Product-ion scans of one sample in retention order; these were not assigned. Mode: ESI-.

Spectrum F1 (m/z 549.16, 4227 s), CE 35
MZ           INTENSITY
=========================
310.99       22
371.50       24
421.01       36
429.09       80
439.08       89
472.60       25
487.62       85
503.26       1000
505.11       172
513.29       83
519.92       31
522.01       49
531.19       57

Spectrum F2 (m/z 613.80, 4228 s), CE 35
MZ           INTENSITY
=========================
271.81       439
301.16       389
394.90       682
411.29       535
433.30       789
482.86       396
493.11       605
523.29       395
533.80       322
553.31       346
567.47       1000
568.58       343
569.46       884
577.35       698
583.52       341
595.37       675
596.53       390
614.09       840

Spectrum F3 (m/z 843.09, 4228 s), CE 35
MZ           INTENSITY
=========================
337.16       151
469.66       106
493.82       67
499.44       265
574.35       296
590.14       211
661.36       237
685.41       152
699.75       173
706.47       223
713.59       1000
727.29       160
737.90       364
739.41       177
780.97       400
784.79       117
798.31       244
813.80       384

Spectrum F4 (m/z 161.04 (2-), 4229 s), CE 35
MZ           INTENSITY
=========================
58.88        127
70.94        65
72.89        148
74.94        30
82.96        133
86.99        86
88.87        309
96.91        169
98.72        29
100.97       622
112.96       1000
114.91       68
116.93       41
128.93       22
130.99       335
132.99       121
142.86       328

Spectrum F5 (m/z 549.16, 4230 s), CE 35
MZ           INTENSITY
=========================
175.17       23
323.28       72
337.11       52
377.65       85
385.05       40
419.22       37
427.48       21
453.46       28
481.03       32
486.62       58
495.48       44
499.75       51
500.86       27
503.23       1000
505.25       50
513.20       25
529.27       40
531.22       310

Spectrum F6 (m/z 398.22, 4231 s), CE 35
MZ           INTENSITY
=========================
292.20       30
309.35       44
310.34       108
325.55       49
326.32       30
335.41       225
336.35       1000
353.31       66
354.29       567

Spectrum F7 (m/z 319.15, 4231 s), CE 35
MZ           INTENSITY
=========================
137.09       249
155.10       1000
181.20       49
199.05       384
257.39       30
275.08       56
301.29       254

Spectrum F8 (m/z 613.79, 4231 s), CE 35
MZ           INTENSITY
=========================
229.16       212
250.94       297
296.22       229
348.79       544
367.45       323
369.06       263
451.85       288
452.48       330
467.34       288
524.77       242
529.29       310
543.47       238
552.30       990
567.01       1000
569.63       204
570.54       234
595.28       652
596.14       820

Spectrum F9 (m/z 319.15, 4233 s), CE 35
MZ           INTENSITY
=========================
137.08       370
155.12       1000
181.03       124
199.14       545
257.21       29
261.12       27
271.14       24
275.15       63
301.25       344

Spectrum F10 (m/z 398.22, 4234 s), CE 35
MZ           INTENSITY
=========================
292.38       30
309.52       27
310.37       135
324.05       27
325.38       43
326.42       59
335.26       289
336.30       1000
353.31       163
354.28       420

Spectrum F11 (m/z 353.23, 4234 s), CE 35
MZ           INTENSITY
=========================
259.13       23
307.06       20
309.29       1000
335.34       181
337.37       24

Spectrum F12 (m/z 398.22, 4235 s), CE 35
MZ           INTENSITY
=========================
292.39       32
309.27       21
310.30       94
326.32       37
335.28       195
336.32       1000
352.04       26
353.43       172
354.40       520

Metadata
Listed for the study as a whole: food metagenome, blank sample
Instrument: LTQ-FT (Thermo Fisher Scientific)
This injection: food: Honey; organism: food metagenome
Dataset: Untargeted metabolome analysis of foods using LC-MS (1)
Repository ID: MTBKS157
